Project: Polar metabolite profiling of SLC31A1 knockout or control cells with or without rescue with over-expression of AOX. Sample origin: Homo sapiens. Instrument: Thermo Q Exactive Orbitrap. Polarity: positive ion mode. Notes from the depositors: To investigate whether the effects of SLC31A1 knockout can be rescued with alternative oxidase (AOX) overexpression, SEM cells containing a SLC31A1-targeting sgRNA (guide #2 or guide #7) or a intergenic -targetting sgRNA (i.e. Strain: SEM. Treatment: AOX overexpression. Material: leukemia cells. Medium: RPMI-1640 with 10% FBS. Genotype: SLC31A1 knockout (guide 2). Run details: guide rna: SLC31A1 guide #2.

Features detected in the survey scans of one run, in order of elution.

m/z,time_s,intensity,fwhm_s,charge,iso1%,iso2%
236.014,454,1.2e5,30,-,-,-
123.040,454,9.9e4,43,-,-,-
482.149,454,6.2e4,21,-,-,-
230.113,456,3.4e5,27,-,-,-
347.096,457,3.1e5,76,-,-,-
160.133,457,1.8e5,20,-,-,-
261.108,457,1.3e5,52,-,-,-
390.102,457,1.2e5,46,-,-,-
344.096,457,7.8e4,39,-,-,-
212.055,457,7.4e4,33,-,-,-
512.160,457,6.9e4,30,-,-,-
344.057,457,6.6e4,21,-,-,-
157.049,457,6.0e4,21,-,-,-
469.094,457,5.8e4,20,-,-,-
273.108,457,4.9e4,23,-,-,-
205.082,457,4.8e4,30,-,-,-
114.055,457,4.7e4,29,-,-,-
680.472,457,4.3e4,11,-,-,-
442.154,457,4.0e4,11,-,-,-
351.042,459,3.0e5,12,-,-,-
246.097,459,2.8e5,30,-,-,-
307.065,459,1.8e5,61,-,-,-
318.128,459,1.5e5,14,-,-,-
447.112,459,1.2e5,27,1,48,-
253.111,459,7.8e4,60,-,-,-
221.085,459,6.8e4,75,-,-,-
296.072,459,5.8e4,11,-,-,-
419.078,459,5.2e4,9,-,-,-
208.154,459,4.1e4,14,-,-,-
144.102,460,7.7e4,18,-,-,-
229.082,462,3.2e5,43,-,-,-
170.129,463,1.7e5,31,-,-,-
510.144,463,9.6e4,18,-,-,-
413.067,463,8.1e4,35,-,-,-
173.092,465,3.3e5,18,-,-,-
391.086,465,2.5e5,25,-,-,-
217.071,465,9.7e4,39,-,-,-
389.068,465,6.2e4,9,-,-,-
249.080,465,5.2e4,15,-,-,-
213.123,466,1.3e5,66,-,-,-
292.083,466,1.1e5,15,-,-,-
199.071,466,1.1e5,34,-,-,-
243.097,466,1.1e5,42,-,-,-
256.045,466,7.2e4,19,-,-,-
500.160,466,5.0e4,9,-,-,-
316.063,468,1.6e5,46,-,-,-
205.191,468,1.4e5,108,-,-,-
354.082,468,1.4e5,9,-,-,-
349.086,468,7.8e4,51,-,-,-
209.003,468,7.4e4,9,-,-,-
347.058,468,6.8e4,24,-,-,-
323.079,468,6.5e4,25,-,-,-
346.086,468,5.3e4,15,-,-,-
404.128,468,4.7e4,19,-,-,-
359.038,469,3.0e5,9,-,-,-
172.060,469,2.1e5,64,-,-,-
178.123,469,1.3e5,22,-,-,-
244.129,469,9.9e4,18,-,-,-
121.040,469,9.7e4,7,-,-,-
434.079,469,8.0e4,7,-,-,-
319.112,469,7.9e4,27,-,-,-
225.048,469,7.1e4,9,-,-,-
316.101,469,7.0e4,75,-,-,-
248.124,469,6.4e4,36,-,-,-
400.143,469,5.2e4,10,-,-,-
163.071,471,1.9e5,15,-,-,-
221.065,471,1.5e5,12,-,-,-
370.133,471,7.4e4,24,-,-,-
159.186,471,5.9e4,37,-,-,-
331.043,472,2.7e5,13,-,-,-
195.061,472,2.6e5,45,-,-,-
326.088,472,1.8e5,12,-,-,-
178.035,472,1.3e5,42,-,-,-
198.040,472,9.8e4,7,-,-,-
333.059,472,9.7e4,10,-,-,-
384.091,472,8.9e4,10,-,-,-
328.103,472,8.0e4,10,-,-,-
304.085,472,7.8e4,10,-,-,-
330.047,472,7.0e4,6,-,-,-
308.097,472,6.8e4,27,-,-,-
171.040,472,6.6e4,6,-,-,-
348.128,472,6.0e4,21,-,-,-
385.127,474,3.2e5,12,-,-,-
102.128,474,1.8e5,69,-,-,-
325.030,474,9.9e4,7,-,-,-
154.044,474,9.9e4,19,-,-,-
148.097,474,9.6e4,40,-,-,-
211.071,474,7.0e4,91,-,-,-
272.088,474,6.4e4,13,-,-,-
229.199,474,6.1e4,52,-,-,-
181.061,474,5.1e4,10,-,-,-
298.093,475,3.6e5,13,-,-,-
306.129,475,3.2e5,15,-,-,-
430.090,475,3.0e5,60,1,25,-
149.027,475,2.7e5,12,-,-,-
500.105,475,2.2e5,9,-,-,-
196.060,475,2.0e5,30,-,-,-
247.129,475,1.8e5,13,-,-,-
194.117,475,1.7e5,124,-,-,-
359.107,475,1.5e5,40,-,-,-
140.071,475,1.1e5,13,-,-,-
502.121,475,1.1e5,10,-,-,-
151.029,475,1.1e5,21,-,-,-
400.124,475,8.6e4,7,-,-,-
319.022,475,8.3e4,7,-,-,-
399.087,475,8.0e4,25,-,-,-
264.088,475,6.7e4,27,-,-,-
498.108,475,6.5e4,10,-,-,-
336.128,475,6.4e4,43,-,-,-
161.165,475,6.3e4,33,-,-,-
332.062,475,6.1e4,7,-,-,-
215.055,477,3.6e5,28,-,-,-
319.004,477,2.8e5,16,-,-,-
363.091,477,2.8e5,21,-,-,-
191.980,477,2.0e5,21,-,-,-
160.024,477,1.6e5,48,-,-,-
214.091,477,1.5e5,52,-,-,-
471.112,477,1.5e5,10,-,-,-
264.107,477,9.3e4,58,-,-,-
325.007,477,9.1e4,13,-,-,-
175.043,477,8.5e4,27,-,-,-
192.033,477,7.3e4,16,-,-,-
496.092,477,6.7e4,12,-,-,-
152.071,477,6.5e4,58,-,-,-
158.154,478,3.3e5,60,-,-,-
295.084,478,1.9e5,40,-,-,-
98.984,478,1.8e5,12,-,-,-
271.092,478,1.3e5,30,-,-,-
334.112,478,1.3e5,52,-,-,-
582.127,478,1.1e5,22,-,-,-
376.133,478,1.1e5,54,-,-,-
158.081,478,9.6e4,30,-,-,-
140.034,478,8.6e4,54,-,-,-
329.086,478,8.1e4,73,-,-,-
140.011,478,5.9e4,9,-,-,-
526.140,478,4.7e4,15,-,-,-
173.021,480,3.1e5,12,-,-,-
340.046,480,2.9e5,9,-,-,-
366.114,480,2.6e5,12,-,-,-
446.052,480,2.1e5,9,-,-,-
336.052,480,1.9e5,9,-,-,-
342.042,480,1.5e5,6,-,-,-
179.040,480,1.2e5,9,-,-,-
285.013,480,1.0e5,12,-,-,-
413.062,480,9.9e4,12,-,-,-
192.036,480,9.0e4,22,-,-,-
276.107,480,8.7e4,64,-,-,-
383.092,480,7.7e4,15,-,-,-
538.140,480,6.0e4,15,-,-,-
271.043,480,5.2e4,19,-,-,-
338.049,481,3.5e5,9,-,-,-
719.053,481,2.5e5,9,-,-,-
810.127,481,2.4e5,15,-,-,-
185.044,481,2.0e5,33,-,-,-
444.055,481,1.8e5,9,-,-,-
227.103,481,1.7e5,22,-,-,-
448.049,481,1.5e5,7,-,-,-
494.150,481,1.5e5,18,-,-,-
497.059,481,1.4e5,7,-,-,-
344.089,481,1.4e5,12,-,-,-
499.056,481,1.4e5,6,-,-,-
177.043,481,1.3e5,9,-,-,-
501.052,481,1.2e5,6,-,-,-
721.050,481,8.1e4,6,-,-,-
391.052,481,6.6e4,6,-,-,-
287.087,481,6.2e4,22,-,-,-
226.071,481,5.4e4,16,-,-,-
291.051,483,3.0e5,15,-,-,-
193.047,483,2.4e5,21,-,-,-
258.061,483,2.2e5,51,-,-,-
167.034,483,2.2e5,34,-,-,-
403.097,483,2.2e5,40,-,-,-
160.060,483,2.0e5,43,-,-,-
313.033,483,1.6e5,16,-,-,-
335.096,483,1.4e5,46,-,-,-
287.076,483,1.1e5,18,-,-,-
554.131,483,1.1e5,22,-,-,-
284.097,483,7.4e4,30,-,-,-
183.029,483,6.7e4,24,-,-,-
491.101,483,6.6e4,28,-,-,-
317.085,483,6.5e4,24,-,-,-
323.079,483,5.0e4,21,-,-,-
336.072,484,1.9e5,19,-,-,-
308.078,484,1.6e5,12,-,-,-
304.113,484,1.6e5,33,-,-,-
482.094,484,1.6e5,15,-,-,-
122.096,484,1.5e5,246,-,-,-
147.029,484,1.4e5,13,-,-,-
194.085,484,1.1e5,58,-,-,-
352.123,484,8.8e4,88,-,-,-
290.055,484,8.1e4,7,-,-,-
598.122,484,7.4e4,12,-,-,-
364.067,484,6.4e4,9,-,-,-
194.102,484,5.9e4,21,-,-,-
315.079,486,3.3e5,24,-,-,-
190.071,486,2.8e5,49,-,-,-
142.050,486,2.6e5,25,-,-,-
90.055,486,2.4e5,16,-,-,-
304.065,486,2.4e5,19,-,-,-
218.066,486,2.3e5,33,-,-,-
232.043,486,2.2e5,24,-,-,-
214.032,486,1.9e5,31,-,-,-
246.061,486,1.8e5,52,-,-,-
259.092,486,1.7e5,25,-,-,-
168.077,486,1.7e5,12,-,-,-
124.039,486,1.5e5,40,-,-,-
206.066,486,1.5e5,66,-,-,-
303.068,486,1.5e5,28,-,-,-
176.055,486,1.3e5,13,-,-,-
405.112,486,1.2e5,37,-,-,-
146.045,486,1.2e5,57,-,-,-
168.011,486,1.2e5,22,-,-,-
410.072,486,1.2e5,10,-,-,-
139.039,486,1.1e5,46,-,-,-
173.044,486,1.1e5,27,-,-,-
203.074,486,9.9e4,21,-,-,-
180.087,486,9.5e4,24,-,-,-
245.113,486,9.3e4,30,-,-,-
544.151,486,9.1e4,16,-,-,-
331.064,486,8.8e4,22,-,-,-
572.143,486,8.6e4,30,-,-,-
374.106,486,7.1e4,36,-,-,-
341.096,486,7.0e4,37,-,-,-
368.117,486,6.9e4,30,-,-,-
322.112,486,6.8e4,39,-,-,-
318.080,486,6.7e4,33,-,-,-
96.044,486,6.4e4,43,-,-,-
155.034,486,6.3e4,34,-,-,-
263.087,487,2.4e5,28,-,-,-
208.081,487,1.9e5,28,-,-,-
602.155,487,1.7e5,21,-,-,-
333.080,487,1.4e5,25,-,-,-
305.097,487,1.4e5,101,-,-,-
200.055,487,1.1e5,60,-,-,-
158.045,487,9.3e4,22,-,-,-
290.098,487,9.3e4,18,-,-,-
358.054,487,9.1e4,16,-,-,-
322.095,487,7.3e4,28,-,-,-
353.098,487,6.1e4,7,-,-,-
291.118,487,5.4e4,18,-,-,-
216.087,489,3.4e5,18,-,-,-
157.050,489,6.3e4,27,-,-,-
304.102,489,6.2e4,78,-,-,-
157.134,489,5.7e4,7,-,-,-
516.119,490,8.1e4,18,-,-,-
279.090,490,7.5e4,64,-,-,-
433.108,490,5.9e4,13,-,-,-
329.047,490,5.3e4,12,-,-,-
238.092,492,2.6e5,28,-,-,-
106.086,492,1.7e5,30,-,-,-
203.056,492,1.3e5,18,-,-,-
319.123,492,1.2e5,12,-,-,-
234.077,492,7.5e4,19,-,-,-
666.129,492,7.2e4,6,-,-,-
354.102,492,6.9e4,25,-,-,-
332.074,493,2.9e5,12,-,-,-
162.076,493,2.6e5,66,-,-,-
273.058,493,1.3e5,22,-,-,-
563.108,493,8.4e4,11,-,-,-
297.068,493,8.1e4,28,-,-,-
246.108,493,7.9e4,22,-,-,-
270.109,493,7.1e4,19,-,-,-
233.113,493,6.6e4,22,-,-,-
386.128,493,5.8e4,15,-,-,-
292.072,493,4.7e4,12,-,-,-
379.133,495,1.1e5,77,-,-,-
322.105,495,5.6e4,8,-,-,-
170.118,495,5.4e4,20,-,-,-
347.057,496,3.1e5,21,-,-,-
123.989,496,1.1e5,13,-,-,-
340.075,496,5.5e4,11,-,-,-
313.143,496,5.2e4,31,-,-,-
178.071,498,3.1e5,36,-,-,-
366.138,498,1.6e5,69,-,-,-
146.081,498,1.2e5,113,-,-,-
396.112,498,1.2e5,67,-,-,-
628.130,498,1.0e5,22,-,-,-
387.089,498,9.8e4,58,-,-,-
314.084,498,9.7e4,12,-,-,-
401.068,498,9.1e4,55,-,-,-
317.047,498,6.4e4,18,-,-,-
228.050,498,6.2e4,18,-,-,-
584.144,499,1.9e5,12,-,-,-
231.047,499,1.8e5,12,-,-,-
288.069,499,1.6e5,17,-,-,-
344.107,499,1.1e5,17,-,-,-
349.122,499,1.1e5,20,-,-,-
346.112,499,9.3e4,51,-,-,-
266.106,499,9.0e4,15,-,-,-
195.088,499,5.6e4,31,-,-,-
372.091,499,4.9e4,14,-,-,-
287.086,499,4.4e4,11,-,-,-
444.378,499,4.0e4,19,-,-,-
225.048,501,1.1e5,12,-,-,-
431.057,501,1.0e5,14,-,-,-
143.045,501,9.4e4,46,-,-,-
261.072,501,9.2e4,27,-,-,-
267.090,501,7.9e4,31,-,-,-
84.064,501,4.6e4,14,-,-,-
346.123,501,4.0e4,8,-,-,-
292.102,502,1.9e5,95,-,-,-
191.103,502,8.9e4,27,-,-,-
274.056,502,7.7e4,14,-,-,-
146.165,502,7.1e4,42,-,-,-
205.118,502,6.9e4,9,-,-,-
187.108,502,6.2e4,8,-,-,-
167.154,502,6.1e4,28,-,-,-
308.133,502,5.6e4,17,-,-,-
275.124,502,5.4e4,9,-,-,-
196.073,504,2.2e5,21,-,-,-
512.160,504,1.7e5,11,-,-,-
197.056,504,1.6e5,15,-,-,-
595.113,504,1.1e5,18,-,-,-
395.106,504,6.7e4,8,-,-,-
161.092,504,6.6e4,15,-,-,-
434.096,504,6.0e4,20,-,-,-
484.128,504,5.8e4,20,-,-,-
120.061,504,5.6e4,9,-,-,-
263.124,504,5.3e4,12,-,-,-
332.061,504,4.6e4,12,-,-,-
498.145,504,4.5e4,18,-,-,-
218.113,505,1.6e5,18,-,-,-
328.103,505,1.4e5,13,-,-,-
530.171,505,6.5e4,9,-,-,-
161.165,505,5.9e4,33,-,-,-
502.120,505,5.2e4,10,-,-,-
331.001,505,4.5e4,18,-,-,-
296.097,507,3.3e5,79,-,-,-
310.113,507,2.7e5,16,-,-,-
88.112,507,1.3e5,18,-,-,-
124.073,507,1.1e5,12,-,-,-
288.055,507,9.3e4,13,-,-,-
460.146,507,9.0e4,9,-,-,-
391.097,507,8.3e4,12,-,-,-
362.073,507,8.0e4,9,-,-,-
120.070,507,6.5e4,6,-,-,-
300.070,507,5.2e4,14,-,-,-
528.156,507,4.6e4,12,-,-,-
446.085,507,4.6e4,6,-,-,-
351.138,507,4.6e4,13,-,-,-
363.069,508,3.1e5,10,-,-,-
132.059,508,3.0e5,9,-,-,-
333.059,508,1.3e5,12,-,-,-
196.064,508,1.1e5,9,-,-,-
556.147,508,1.1e5,15,-,-,-
132.024,508,1.1e5,18,-,-,-
532.131,508,9.3e4,10,-,-,-
357.118,508,6.8e4,7,-,-,-
208.154,508,4.2e4,30,-,-,-
123.040,510,1.4e5,28,-,-,-
394.132,510,1.3e5,15,-,-,-
177.160,510,7.4e4,33,-,-,-
385.051,510,7.2e4,9,-,-,-
322.123,510,6.7e4,9,-,-,-
222.117,510,6.6e4,25,-,-,-
510.144,510,6.3e4,10,-,-,-
472.145,510,5.5e4,6,-,-,-
110.071,511,3.2e5,21,-,-,-
133.063,511,2.3e5,15,-,-,-
358.114,511,2.2e5,12,-,-,-
524.160,511,1.5e5,12,-,-,-
568.148,511,1.3e5,12,-,-,-
424.144,511,1.1e5,12,-,-,-
401.212,511,7.9e4,15,-,-,-
332.146,511,7.5e4,9,-,-,-
167.092,511,6.4e4,7,-,-,-
540.156,511,6.0e4,12,-,-,-
159.186,511,5.3e4,19,-,-,-
139.018,511,4.6e4,18,-,-,-
176.092,513,2.7e5,12,-,-,-
463.088,513,2.0e5,16,-,-,-
293.010,513,9.8e4,15,-,-,-
365.070,513,9.5e4,15,-,-,-
211.019,513,8.9e4,13,-,-,-
157.074,513,6.9e4,9,-,-,-
343.043,513,6.5e4,15,-,-,-
306.099,513,6.4e4,10,-,-,-
199.060,513,6.0e4,21,-,-,-
86.096,514,9.0e4,12,-,-,-
143.154,514,5.7e4,13,-,-,-
387.052,514,5.7e4,9,-,-,-
164.091,516,3.0e5,22,-,-,-
294.109,516,3.0e5,12,-,-,-
175.072,516,2.4e5,10,-,-,-
164.067,516,1.8e5,36,-,-,-
375.197,516,1.2e5,10,-,-,-
475.047,516,8.5e4,25,-,-,-
290.134,516,7.3e4,10,-,-,-
172.116,516,5.7e4,18,-,-,-
257.998,517,1.6e5,15,-,-,-
248.095,517,1.5e5,15,-,-,-
133.074,517,1.4e5,12,-,-,-
688.107,517,9.7e4,9,-,-,-
71.073,517,9.4e4,7,-,-,-
165.113,517,8.0e4,45,-,-,-
136.022,517,6.5e4,30,-,-,-
157.133,517,6.4e4,19,-,-,-
410.072,517,6.0e4,10,-,-,-
251.124,519,3.1e5,12,-,-,-
377.070,519,1.1e5,39,-,-,-
